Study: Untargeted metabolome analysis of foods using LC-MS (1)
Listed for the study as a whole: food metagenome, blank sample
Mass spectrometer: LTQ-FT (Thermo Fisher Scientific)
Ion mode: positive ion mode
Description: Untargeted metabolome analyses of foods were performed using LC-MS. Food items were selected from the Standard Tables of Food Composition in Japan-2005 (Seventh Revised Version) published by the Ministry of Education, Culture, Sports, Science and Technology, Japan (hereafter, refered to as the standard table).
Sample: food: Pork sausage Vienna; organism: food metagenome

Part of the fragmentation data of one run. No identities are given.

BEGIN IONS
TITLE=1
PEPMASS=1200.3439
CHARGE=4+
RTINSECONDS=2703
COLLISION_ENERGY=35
1987.928 15
1963.354 17
1960.508 32
1952.671 46
1941.779 24
1940.671 19
1933.550 100
1917.177 41
1863.821 11
1345.845 13
END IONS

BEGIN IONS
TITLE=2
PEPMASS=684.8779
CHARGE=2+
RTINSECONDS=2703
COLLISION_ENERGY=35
1173.693 47
1172.673 100
945.603 53
944.525 64
883.454 50
796.493 35
759.442 38
676.196 89
619.583 94
610.673 59
END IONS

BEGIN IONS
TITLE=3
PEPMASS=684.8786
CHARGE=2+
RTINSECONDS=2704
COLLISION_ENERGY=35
1173.662 37
1172.701 63
945.667 29
944.544 65
883.475 32
676.294 32
619.558 100
610.507 56
561.965 30
486.346 30
END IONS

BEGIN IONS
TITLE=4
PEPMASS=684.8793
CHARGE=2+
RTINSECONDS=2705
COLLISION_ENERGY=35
1173.688 56
1172.666 86
944.536 67
940.632 38
883.469 64
768.304 42
619.476 100
610.608 90
575.968 44
562.085 40
END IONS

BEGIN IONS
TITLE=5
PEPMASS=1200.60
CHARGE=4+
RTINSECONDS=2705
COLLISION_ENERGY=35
1999.294 38
1984.470 20
1980.776 19
1980.143 37
1953.733 100
1937.093 15
1374.426 20
1187.172 17
1159.658 21
1134.129 15
END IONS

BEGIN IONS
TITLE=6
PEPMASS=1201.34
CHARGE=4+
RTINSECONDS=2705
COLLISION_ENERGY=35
1986.622 31
1957.241 100
1955.432 39
1928.692 49
1551.776 23
1471.525 32
1470.888 27
1433.463 26
1400.559 23
1179.388 26
END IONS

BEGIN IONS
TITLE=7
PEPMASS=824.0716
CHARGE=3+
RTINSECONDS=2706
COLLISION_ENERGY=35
1996.332 43
1944.929 22
1936.631 31
1933.405 21
1931.737 100
1904.411 33
1103.867 22
910.144 20
763.633 27
763.032 20
END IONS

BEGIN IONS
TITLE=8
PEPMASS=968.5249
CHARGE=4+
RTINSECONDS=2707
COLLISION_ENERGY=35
1966.255 44
1226.071 40
1160.406 75
1134.629 100
1128.333 67
1018.295 47
1017.535 67
936.094 61
903.243 57
897.454 48
END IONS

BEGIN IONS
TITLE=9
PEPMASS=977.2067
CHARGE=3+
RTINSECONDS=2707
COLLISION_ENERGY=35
1900.183 48
1060.678 30
1056.727 55
1056.058 100
1020.869 65
962.665 32
961.681 45
935.891 86
820.448 44
819.605 93
END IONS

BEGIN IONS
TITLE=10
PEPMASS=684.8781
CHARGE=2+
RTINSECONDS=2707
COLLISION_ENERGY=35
1173.815 20
1172.586 35
945.491 30
944.525 50
883.537 35
619.688 100
610.507 50
576.158 38
567.257 22
312.141 20
END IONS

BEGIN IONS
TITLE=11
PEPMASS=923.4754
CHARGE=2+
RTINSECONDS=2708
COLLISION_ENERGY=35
1730.503 45
1526.761 60
1071.509 37
1050.481 44
958.801 41
859.925 40
849.073 54
829.134 38
814.564 100
658.324 38
END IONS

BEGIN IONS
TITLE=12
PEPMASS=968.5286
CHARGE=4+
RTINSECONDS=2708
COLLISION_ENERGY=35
1952.413 53
1906.259 62
1898.776 100
1160.518 53
1134.102 31
1074.338 29
1018.183 54
936.020 33
902.796 35
776.711 34
END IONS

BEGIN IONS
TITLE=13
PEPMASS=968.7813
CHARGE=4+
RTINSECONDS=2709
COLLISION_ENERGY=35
1974.512 100
1955.661 11
1916.539 16
1728.231 16
1160.570 21
1135.079 10
1134.339 12
1018.009 10
936.256 14
903.371 10
END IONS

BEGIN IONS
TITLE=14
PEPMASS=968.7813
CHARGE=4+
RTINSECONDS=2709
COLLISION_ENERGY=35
1990.577 70
1927.902 44
1195.972 59
1160.415 100
1134.499 66
1017.792 48
935.946 54
902.926 38
892.030 34
776.940 49
END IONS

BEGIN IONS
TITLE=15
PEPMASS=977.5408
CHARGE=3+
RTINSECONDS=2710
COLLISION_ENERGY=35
1991.522 69
1955.334 57
1950.733 76
1056.335 100
1020.786 49
962.629 34
961.660 42
935.505 28
890.733 37
819.520 56
END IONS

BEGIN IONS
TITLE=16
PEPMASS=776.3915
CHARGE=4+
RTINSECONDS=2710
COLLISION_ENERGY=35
1988.204 20
1984.913 24
1971.847 37
1951.282 22
1869.329 23
1105.485 13
985.088 49
979.481 14
739.164 100
734.718 40
END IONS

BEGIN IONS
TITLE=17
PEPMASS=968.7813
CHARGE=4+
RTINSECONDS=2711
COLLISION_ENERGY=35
1977.122 36
1968.016 100
1949.696 40
1948.370 64
1196.020 35
1160.369 44
1134.644 49
1017.728 30
936.433 44
902.814 31
END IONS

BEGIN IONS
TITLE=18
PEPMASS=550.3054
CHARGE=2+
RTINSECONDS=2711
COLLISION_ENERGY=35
776.570 41
775.485 100
501.009 22
484.840 7
472.977 23
472.346 64
388.957 6
388.251 15
325.144 10
297.181 14
END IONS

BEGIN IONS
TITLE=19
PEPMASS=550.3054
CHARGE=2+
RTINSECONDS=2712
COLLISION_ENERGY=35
777.570 6
776.568 27
775.460 100
501.196 17
484.874 12
473.347 11
472.473 85
388.516 13
325.211 12
297.135 11
END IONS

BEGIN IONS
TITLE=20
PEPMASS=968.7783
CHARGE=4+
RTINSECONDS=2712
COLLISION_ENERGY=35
1996.002 100
1946.208 57
1821.851 39
1161.052 58
1160.118 32
1134.129 49
1017.764 32
936.182 33
903.289 32
472.230 37
END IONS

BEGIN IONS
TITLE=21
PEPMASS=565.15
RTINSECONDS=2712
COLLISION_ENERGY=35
548.555 2
547.112 3
537.129 2
529.040 1
519.185 1
491.264 1
419.184 21
366.248 2
287.108 100
END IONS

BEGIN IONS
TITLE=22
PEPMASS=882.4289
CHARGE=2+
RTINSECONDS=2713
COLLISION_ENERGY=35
1390.600 100
1164.696 34
1096.073 33
1049.459 54
926.846 38
817.492 31
816.603 83
807.408 51
761.688 47
751.023 32
END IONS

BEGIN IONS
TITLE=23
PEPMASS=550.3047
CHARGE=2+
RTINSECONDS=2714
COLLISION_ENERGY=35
776.559 40
775.544 100
541.677 5
500.924 15
485.043 11
472.975 22
472.331 71
388.496 13
325.085 12
297.144 9
END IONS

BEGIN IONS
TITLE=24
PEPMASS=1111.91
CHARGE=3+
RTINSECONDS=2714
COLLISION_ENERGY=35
1997.343 38
1991.346 38
1982.095 36
1971.340 36
1593.589 27
1536.547 88
1472.867 100
1472.243 76
1463.639 53
1416.076 62
END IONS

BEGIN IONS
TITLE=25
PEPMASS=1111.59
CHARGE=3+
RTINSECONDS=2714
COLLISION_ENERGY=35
1991.951 52
1991.165 12
1987.552 7
1981.616 100
1956.786 8
1935.627 18
1536.255 16
1472.269 27
1043.724 12
964.845 6
END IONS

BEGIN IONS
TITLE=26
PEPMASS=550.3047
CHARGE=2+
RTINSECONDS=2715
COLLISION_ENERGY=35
943.590 6
776.536 49
775.521 89
501.005 19
485.011 8
473.467 6
472.524 100
388.451 19
325.166 19
297.113 9
END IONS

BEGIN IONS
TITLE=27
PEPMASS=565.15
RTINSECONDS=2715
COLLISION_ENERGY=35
547.211 6
543.355 5
537.156 4
534.266 2
532.295 5
524.832 3
506.427 2
433.153 2
419.076 27
287.139 100
END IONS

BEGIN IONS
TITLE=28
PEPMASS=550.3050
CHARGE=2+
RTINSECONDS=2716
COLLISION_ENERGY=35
776.537 31
775.526 100
501.022 15
492.373 4
485.043 10
472.517 87
388.909 4
388.295 14
325.173 14
297.240 14
END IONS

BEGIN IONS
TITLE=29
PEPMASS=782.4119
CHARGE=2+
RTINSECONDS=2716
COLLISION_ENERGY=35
1063.588 43
988.304 18
950.528 58
773.465 24
732.718 22
730.591 62
729.986 100
672.562 22
616.026 33
596.411 19
END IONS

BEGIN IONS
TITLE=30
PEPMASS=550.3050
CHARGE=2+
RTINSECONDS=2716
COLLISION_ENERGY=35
777.586 7
776.543 35
775.503 78
500.956 12
492.376 6
484.878 8
472.546 100
388.441 16
325.194 15
297.231 12
END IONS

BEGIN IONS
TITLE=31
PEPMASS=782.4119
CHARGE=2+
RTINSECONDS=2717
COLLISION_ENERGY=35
1064.670 16
951.804 15
950.662 34
773.883 25
731.137 24
730.270 100
673.289 18
616.033 19
602.250 29
596.490 14
END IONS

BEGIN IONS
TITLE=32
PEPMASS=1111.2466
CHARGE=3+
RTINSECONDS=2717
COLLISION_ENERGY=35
1999.586 49
1989.753 27
1967.546 30
1840.580 20
1536.195 40
1472.421 100
1463.418 44
1415.457 21
1087.179 19
1065.847 21
END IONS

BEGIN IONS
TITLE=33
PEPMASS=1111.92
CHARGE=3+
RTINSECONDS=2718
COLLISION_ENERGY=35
1989.205 14
1961.406 100
1960.322 14
1869.867 14
1536.700 16
1472.528 79
1464.295 16
1416.323 18
1078.053 15
1034.674 16
END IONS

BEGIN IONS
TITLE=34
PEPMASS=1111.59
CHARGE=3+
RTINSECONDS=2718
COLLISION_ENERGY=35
1995.611 100
1993.438 14
1985.031 7
1977.375 13
1970.961 6
1968.596 7
1472.324 36
1415.707 7
1185.225 9
1077.427 6
END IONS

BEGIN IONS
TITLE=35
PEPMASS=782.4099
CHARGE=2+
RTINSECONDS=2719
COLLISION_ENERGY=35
1064.800 12
1063.659 19
950.575 16
876.449 13
845.246 9
773.303 12
730.185 100
673.468 10
672.683 17
615.912 22
END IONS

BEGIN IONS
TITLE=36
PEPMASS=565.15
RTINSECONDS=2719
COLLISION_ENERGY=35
548.425 2
547.286 3
537.315 5
536.440 2
532.258 3
491.295 1
419.109 24
384.159 1
365.983 1
287.075 100
END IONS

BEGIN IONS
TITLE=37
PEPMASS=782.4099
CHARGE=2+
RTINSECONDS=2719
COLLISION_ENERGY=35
1063.885 19
950.653 24
870.297 12
773.827 14
731.029 23
730.085 100
673.589 15
658.558 10
617.014 19
615.974 20
END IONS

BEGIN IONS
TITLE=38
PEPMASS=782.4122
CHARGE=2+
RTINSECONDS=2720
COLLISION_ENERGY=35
1063.748 25
950.525 24
852.838 13
803.507 12
740.851 13
730.230 100
673.098 16
658.337 12
615.844 34
559.545 12
END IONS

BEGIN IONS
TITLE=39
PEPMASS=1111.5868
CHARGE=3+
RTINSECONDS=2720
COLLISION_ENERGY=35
1972.353 35
1949.082 36
1921.832 23
1537.013 28
1536.153 28
1473.398 31
1472.489 100
1463.366 27
1416.074 22
1087.067 34
END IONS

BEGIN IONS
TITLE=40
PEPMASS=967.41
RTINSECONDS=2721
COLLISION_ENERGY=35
951.958 78
948.221 49
945.300 53
939.625 98
938.428 100
903.411 99
893.011 52
884.656 54
878.516 79
608.743 41
END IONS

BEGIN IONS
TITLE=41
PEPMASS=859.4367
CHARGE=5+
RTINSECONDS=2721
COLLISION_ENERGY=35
1991.111 100
1990.377 88
1924.271 48
1041.529 31
1027.067 25
990.561 39
940.722 62
833.673 100
822.094 43
657.732 47
END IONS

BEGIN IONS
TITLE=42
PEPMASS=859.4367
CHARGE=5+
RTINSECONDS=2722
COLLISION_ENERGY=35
1972.894 37
1824.303 37
1162.746 51
1041.351 43
1027.628 48
990.700 100
985.921 53
822.124 58
792.622 55
657.726 56
END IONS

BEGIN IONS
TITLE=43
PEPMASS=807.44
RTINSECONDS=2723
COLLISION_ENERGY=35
798.771 28
789.159 37
770.048 29
767.393 39
733.762 47
733.096 42
708.300 49
603.396 38
540.338 100
522.501 51
END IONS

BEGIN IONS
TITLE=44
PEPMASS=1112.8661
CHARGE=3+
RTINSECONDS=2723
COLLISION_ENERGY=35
1968.126 89
1953.479 100
1918.754 59
1817.603 87
1474.071 90
1473.200 51
1287.736 76
1081.624 73
1027.712 47
1025.156 47
END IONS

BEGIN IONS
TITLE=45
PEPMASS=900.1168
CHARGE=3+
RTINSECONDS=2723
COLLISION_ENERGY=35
1985.861 22
1955.749 11
1950.016 42
1217.771 12
1166.845 13
1036.023 34
845.076 10
838.935 100
833.231 16
805.947 17
END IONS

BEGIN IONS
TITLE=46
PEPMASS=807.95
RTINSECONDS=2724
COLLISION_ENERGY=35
795.551 54
789.359 43
783.183 37
741.661 41
733.374 81
714.018 37
707.655 53
540.477 100
523.308 46
522.489 73
END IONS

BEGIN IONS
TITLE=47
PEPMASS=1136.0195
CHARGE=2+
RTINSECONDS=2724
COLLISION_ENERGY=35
1997.371 24
1990.878 26
1952.008 28
1928.140 50
1922.819 20
1889.106 25
1538.590 23
1292.879 21
1083.086 100
992.660 22
END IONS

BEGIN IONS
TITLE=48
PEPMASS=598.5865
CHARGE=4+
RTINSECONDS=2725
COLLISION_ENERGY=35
1993.626 26
1992.587 30
1991.183 92
1873.667 41
760.440 73
754.933 25
698.597 28
675.439 24
667.102 29
666.259 100
END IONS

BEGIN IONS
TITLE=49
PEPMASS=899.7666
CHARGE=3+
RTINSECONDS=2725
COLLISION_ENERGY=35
1990.535 39
1988.059 85
1979.717 96
1978.535 66
1898.124 49
1894.608 58
1217.190 43
859.333 65
838.960 100
806.169 59
END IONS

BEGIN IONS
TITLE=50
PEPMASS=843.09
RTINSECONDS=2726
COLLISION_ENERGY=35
824.794 35
815.190 33
808.452 48
806.598 30
793.619 55
792.763 100
792.129 80
759.716 61
735.965 25
692.891 27
END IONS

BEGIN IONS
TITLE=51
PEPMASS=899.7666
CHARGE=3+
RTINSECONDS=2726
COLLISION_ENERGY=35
1218.021 6
1167.235 9
1036.357 23
931.027 7
858.933 9
845.257 12
839.106 100
833.081 14
805.917 8
778.743 7
END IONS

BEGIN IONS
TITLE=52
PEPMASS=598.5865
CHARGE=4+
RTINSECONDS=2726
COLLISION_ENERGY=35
796.674 11
760.425 26
722.607 11
698.662 23
667.118 15
666.204 100
570.653 13
531.702 11
517.737 12
444.611 15
END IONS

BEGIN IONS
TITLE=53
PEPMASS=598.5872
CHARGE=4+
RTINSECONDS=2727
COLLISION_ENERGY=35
1893.912 10
760.595 33
722.702 10
698.910 26
667.074 23
666.266 100
570.619 13
531.599 10
466.072 10
444.558 15
END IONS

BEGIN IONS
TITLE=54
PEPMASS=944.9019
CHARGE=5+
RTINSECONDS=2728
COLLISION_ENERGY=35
1995.798 74
1930.527 52
1141.342 33
1120.208 91
984.139 39
976.355 66
958.580 100
919.296 27
918.662 54
896.081 41
END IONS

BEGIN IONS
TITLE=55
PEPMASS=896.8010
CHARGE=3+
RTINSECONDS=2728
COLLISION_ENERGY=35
1984.026 56
1964.792 47
1940.670 44
1192.411 100
1183.684 53
1182.799 69
980.284 47
847.308 38
845.277 56
789.459 54
END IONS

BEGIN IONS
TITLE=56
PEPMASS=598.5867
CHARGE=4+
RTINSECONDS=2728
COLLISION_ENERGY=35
1998.383 10
1990.813 14
761.418 11
760.495 33
741.433 14
723.218 13
698.709 22
675.052 11
667.307 14
666.229 100
END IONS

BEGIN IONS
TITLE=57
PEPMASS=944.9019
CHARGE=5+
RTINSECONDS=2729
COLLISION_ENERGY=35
1948.316 39
1942.149 75
1885.024 27
1119.965 73
976.441 96
958.597 43
918.732 100
915.906 57
898.058 41
819.521 43
END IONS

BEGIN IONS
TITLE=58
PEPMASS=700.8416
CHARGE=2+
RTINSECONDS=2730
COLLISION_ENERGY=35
1269.509 19
1002.489 100
984.469 10
871.608 12
810.188 10
806.447 10
794.402 15
792.359 11
635.267 14
399.225 18
END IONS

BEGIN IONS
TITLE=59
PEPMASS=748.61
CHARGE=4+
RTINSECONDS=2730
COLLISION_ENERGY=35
1995.100 21
1969.989 14
1954.288 24
960.236 66
931.470 100
930.853 36
869.105 69
814.976 40
698.793 47
694.309 26
END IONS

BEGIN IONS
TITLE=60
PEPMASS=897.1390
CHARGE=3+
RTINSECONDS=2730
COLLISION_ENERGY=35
1999.002 58
1957.741 52
1886.955 39
1193.344 36
1192.551 73
1182.971 100
1085.635 44
980.759 44
841.426 36
789.406 47
END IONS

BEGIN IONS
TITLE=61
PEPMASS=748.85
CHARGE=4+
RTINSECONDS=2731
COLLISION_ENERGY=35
1962.646 20
960.860 29
960.076 37
931.897 34
931.240 100
869.106 43
814.816 35
698.723 47
695.611 14
694.414 15
END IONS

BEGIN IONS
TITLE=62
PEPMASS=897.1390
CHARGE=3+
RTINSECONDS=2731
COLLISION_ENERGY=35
1984.489 67
1976.700 27
1968.043 48
1961.722 31
1905.886 100
1192.385 55
1183.717 31
1182.844 65
980.242 39
789.066 32
END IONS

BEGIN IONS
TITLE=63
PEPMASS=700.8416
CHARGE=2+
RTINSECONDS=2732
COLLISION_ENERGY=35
1270.655 25
1269.505 26
1140.582 18
1003.567 27
1002.446 100
910.448 15
691.836 15
635.275 20
609.454 21
399.167 48
END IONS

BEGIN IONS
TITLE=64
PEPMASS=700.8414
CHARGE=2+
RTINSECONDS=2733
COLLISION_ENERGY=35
1269.690 25
1140.423 29
1002.553 100
910.601 11
822.841 13
792.659 21
688.365 17
609.332 11
491.544 10
399.164 30
END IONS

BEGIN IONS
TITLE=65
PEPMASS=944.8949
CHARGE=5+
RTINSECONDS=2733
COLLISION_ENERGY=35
1997.669 14
1938.948 100
1932.908 20
1845.758 19
1141.245 18
1119.955 19
1079.152 20
1041.648 13
976.332 40
958.404 13
END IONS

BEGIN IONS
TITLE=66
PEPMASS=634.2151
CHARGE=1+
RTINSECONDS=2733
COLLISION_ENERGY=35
613.608 22
606.448 8
598.349 8
597.221 7
517.068 8
507.818 7
492.469 8
327.233 34
308.171 100
267.263 10
END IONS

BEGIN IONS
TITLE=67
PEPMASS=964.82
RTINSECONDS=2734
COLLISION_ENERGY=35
942.599 56
938.861 47
928.363 32
927.739 30
919.434 35
916.651 100
904.624 65
869.026 76
738.638 55
530.547 28
END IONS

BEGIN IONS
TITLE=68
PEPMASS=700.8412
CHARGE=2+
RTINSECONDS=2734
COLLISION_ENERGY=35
1269.685 20
1140.608 25
1002.439 100
984.732 19
871.541 9
803.458 10
676.487 9
675.702 16
572.319 10
399.187 29
END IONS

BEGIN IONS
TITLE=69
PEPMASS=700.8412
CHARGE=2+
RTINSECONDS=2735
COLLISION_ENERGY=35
1270.627 13
1269.545 22
1140.381 16
1003.495 19
1002.566 100
910.403 18
792.241 11
635.264 11
491.262 12
399.204 41
END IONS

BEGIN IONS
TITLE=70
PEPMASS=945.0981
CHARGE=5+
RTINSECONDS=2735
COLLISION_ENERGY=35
1982.752 45
1973.801 70
1930.418 100
1916.271 52
1889.777 42
1849.390 71
1119.850 46
1068.366 35
1018.615 46
976.425 43
END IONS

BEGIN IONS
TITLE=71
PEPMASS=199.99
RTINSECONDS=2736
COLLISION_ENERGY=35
182.034 31
158.897 100
154.136 5
142.012 5
137.032 2
127.905 1
122.010 3
112.074 1
96.043 3
69.998 2
END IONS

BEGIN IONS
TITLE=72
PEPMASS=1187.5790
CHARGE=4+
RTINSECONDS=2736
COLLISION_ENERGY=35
1999.756 52
1986.745 100
1984.518 79
1968.074 24
1944.075 44
1943.293 34
1900.253 29
1249.391 91
1002.517 23
952.388 28
END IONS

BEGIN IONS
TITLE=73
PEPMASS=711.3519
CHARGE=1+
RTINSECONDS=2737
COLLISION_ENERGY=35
693.174 67
675.245 51
645.891 23
596.205 30
580.479 76
579.821 29
549.155 19
533.119 21
479.096 52
461.214 100
END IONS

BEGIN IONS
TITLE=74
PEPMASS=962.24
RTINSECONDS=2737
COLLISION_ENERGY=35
952.592 99
946.435 100
944.568 40
943.239 70
936.112 54
888.439 40
880.367 52
873.070 53
713.172 54
695.019 37
END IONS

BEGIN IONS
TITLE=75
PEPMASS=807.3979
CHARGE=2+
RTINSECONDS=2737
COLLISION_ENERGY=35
1353.478 8
1172.586 16
1002.556 100
984.283 7
975.962 11
906.088 8
891.394 12
618.067 8
612.406 49
539.982 6
END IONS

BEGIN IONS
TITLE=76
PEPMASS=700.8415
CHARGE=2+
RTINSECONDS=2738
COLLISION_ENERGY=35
1269.812 34
1003.386 100
1002.455 71
984.144 37
815.944 51
815.161 61
690.431 70
636.292 43
491.272 38
399.159 72
END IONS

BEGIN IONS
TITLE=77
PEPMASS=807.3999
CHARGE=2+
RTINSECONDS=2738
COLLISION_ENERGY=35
1123.095 22
1002.532 100
984.190 22
943.613 21
932.340 21
855.033 29
785.851 22
768.830 37
708.472 21
612.399 76
END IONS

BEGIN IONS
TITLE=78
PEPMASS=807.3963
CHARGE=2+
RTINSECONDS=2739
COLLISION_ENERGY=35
1064.260 21
1027.011 21
1002.576 100
958.988 18
915.060 29
891.675 39
886.016 33
784.913 22
770.419 21
612.255 74
END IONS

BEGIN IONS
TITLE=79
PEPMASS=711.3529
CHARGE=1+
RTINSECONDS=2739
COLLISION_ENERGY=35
700.723 9
693.269 55
675.225 19
645.975 11
595.953 14
580.212 66
549.094 8
479.111 63
461.112 100
362.161 17
END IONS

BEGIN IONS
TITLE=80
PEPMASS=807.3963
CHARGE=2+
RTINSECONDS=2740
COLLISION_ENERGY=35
1482.652 5
1172.528 18
1014.785 5
1003.337 11
1002.470 100
871.467 6
822.512 6
792.232 4
789.209 5
612.341 62
END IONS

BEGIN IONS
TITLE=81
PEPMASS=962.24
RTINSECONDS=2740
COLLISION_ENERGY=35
932.477 32
924.487 78
923.325 97
890.774 90
814.242 74
715.231 85
600.642 100
END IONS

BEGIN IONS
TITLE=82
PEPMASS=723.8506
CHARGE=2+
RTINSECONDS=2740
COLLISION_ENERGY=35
1228.498 57
1127.495 81
819.277 51
775.367 100
705.859 85
687.448 49
679.985 48
678.894 75
672.174 57
662.246 55
END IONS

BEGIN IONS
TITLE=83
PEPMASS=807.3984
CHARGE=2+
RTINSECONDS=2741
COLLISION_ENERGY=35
1172.583 13
1002.588 100
956.349 16
786.184 18
780.172 32
774.651 15
764.287 14
742.562 13
737.242 11
612.419 57
END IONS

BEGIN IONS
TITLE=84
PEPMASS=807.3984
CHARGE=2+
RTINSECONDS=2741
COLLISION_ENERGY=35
1172.487 11
1003.847 4
1003.243 3
1002.495 100
866.951 3
792.453 4
778.286 4
746.540 5
742.015 4
612.346 52
END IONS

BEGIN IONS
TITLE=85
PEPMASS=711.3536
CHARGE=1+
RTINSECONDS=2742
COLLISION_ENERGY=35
693.226 62
682.123 6
675.197 31
645.919 5
626.362 6
596.139 5
580.238 53
479.170 100
461.243 83
362.141 13
END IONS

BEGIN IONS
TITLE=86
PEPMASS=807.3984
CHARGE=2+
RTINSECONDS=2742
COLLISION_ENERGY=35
1004.480 6
1003.427 100
1002.479 65
967.024 5
867.587 7
793.701 12
785.163 5
613.374 28
612.324 49
594.995 8
END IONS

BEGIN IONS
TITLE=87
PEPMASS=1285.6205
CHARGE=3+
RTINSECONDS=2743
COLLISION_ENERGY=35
1978.256 100
1969.929 70
1943.056 73
1940.841 38
1738.853 36
1695.485 47
1455.410 43
1419.434 51
1227.791 41
1225.144 35
END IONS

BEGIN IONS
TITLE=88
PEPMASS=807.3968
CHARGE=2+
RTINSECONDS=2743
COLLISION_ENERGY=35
1173.508 8
1172.792 16
1053.945 10
1004.629 8
1003.583 100
1002.476 68
914.992 9
863.970 9
613.351 31
612.341 54
END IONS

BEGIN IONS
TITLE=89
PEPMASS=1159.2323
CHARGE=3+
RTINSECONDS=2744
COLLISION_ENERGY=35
1997.869 30
1997.011 59
1984.032 21
1982.539 100
1981.876 26
1977.348 18
1971.076 44
1915.622 76
1631.424 51
1430.133 20
END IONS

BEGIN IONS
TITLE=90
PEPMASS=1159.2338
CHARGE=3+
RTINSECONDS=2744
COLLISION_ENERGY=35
1973.520 20
1920.425 64
1631.463 100
1622.283 19
1588.018 38
1451.148 22
1442.161 17
1373.796 47
1338.359 28
1245.954 24
END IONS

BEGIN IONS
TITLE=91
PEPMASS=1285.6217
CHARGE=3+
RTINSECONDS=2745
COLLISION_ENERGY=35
1975.527 84
1974.283 15
1967.915 22
1931.047 100
1920.421 18
1821.000 18
1820.096 31
1738.974 18
1419.782 22
1338.363 33
END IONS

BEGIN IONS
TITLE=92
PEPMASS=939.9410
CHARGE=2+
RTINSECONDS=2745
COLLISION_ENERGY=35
1726.035 34
1332.293 23
1147.400 76
1074.398 26
1038.766 32
922.450 29
902.301 100
894.121 31
837.103 61
787.429 22
END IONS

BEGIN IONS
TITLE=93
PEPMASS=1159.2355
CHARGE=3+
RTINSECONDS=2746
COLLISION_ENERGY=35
1984.432 71
1982.775 38
1960.579 50
1935.272 49
1631.621 100
1588.034 65
1451.252 64
1373.684 29
1338.531 36
986.380 26
END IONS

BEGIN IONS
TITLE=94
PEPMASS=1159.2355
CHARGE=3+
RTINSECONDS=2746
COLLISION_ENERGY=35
1999.888 36
1987.580 76
1978.432 95
1975.441 52
1973.967 77
1972.875 100
1946.757 61
1935.881 49
1912.463 44
1890.993 85
END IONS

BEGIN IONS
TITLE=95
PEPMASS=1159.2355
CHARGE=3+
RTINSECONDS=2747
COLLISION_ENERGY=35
1922.117 36
1632.293 49
1631.419 100
1622.662 45
1587.908 27
1451.666 79
1442.933 26
1374.326 69
1338.445 55
1210.533 27
END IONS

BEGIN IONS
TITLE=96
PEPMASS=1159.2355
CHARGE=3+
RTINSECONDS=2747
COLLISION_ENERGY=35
1989.931 43
1987.160 36
1968.405 20
1956.242 38
1945.568 21
1928.255 100
1837.039 35
1490.145 20
1143.320 41
1085.716 19
END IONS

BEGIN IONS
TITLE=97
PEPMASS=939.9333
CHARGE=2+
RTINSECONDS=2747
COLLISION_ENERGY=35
1431.515 31
1334.507 42
1147.420 34
1075.879 38
903.025 41
902.280 100
893.520 58
860.236 33
805.302 31
732.089 31
END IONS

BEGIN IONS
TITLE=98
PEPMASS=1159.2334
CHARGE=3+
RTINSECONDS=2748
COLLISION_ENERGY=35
1997.762 15
1994.749 25
1970.370 100
1946.848 52
1897.505 18
1783.267 16
1631.851 20
1631.099 29
1622.434 16
1451.520 22
END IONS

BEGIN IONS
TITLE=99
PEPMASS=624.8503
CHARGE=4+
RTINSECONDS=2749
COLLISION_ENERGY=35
1974.690 49
795.534 28
790.775 61
790.045 33
785.113 36
784.383 100
775.572 96
774.794 29
760.865 94
680.406 79
END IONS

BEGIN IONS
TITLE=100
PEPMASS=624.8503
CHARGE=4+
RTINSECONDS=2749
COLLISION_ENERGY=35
1980.247 30
795.316 17
790.576 50
789.919 32
785.016 38
784.375 76
778.593 16
775.188 89
760.852 100
680.415 76
END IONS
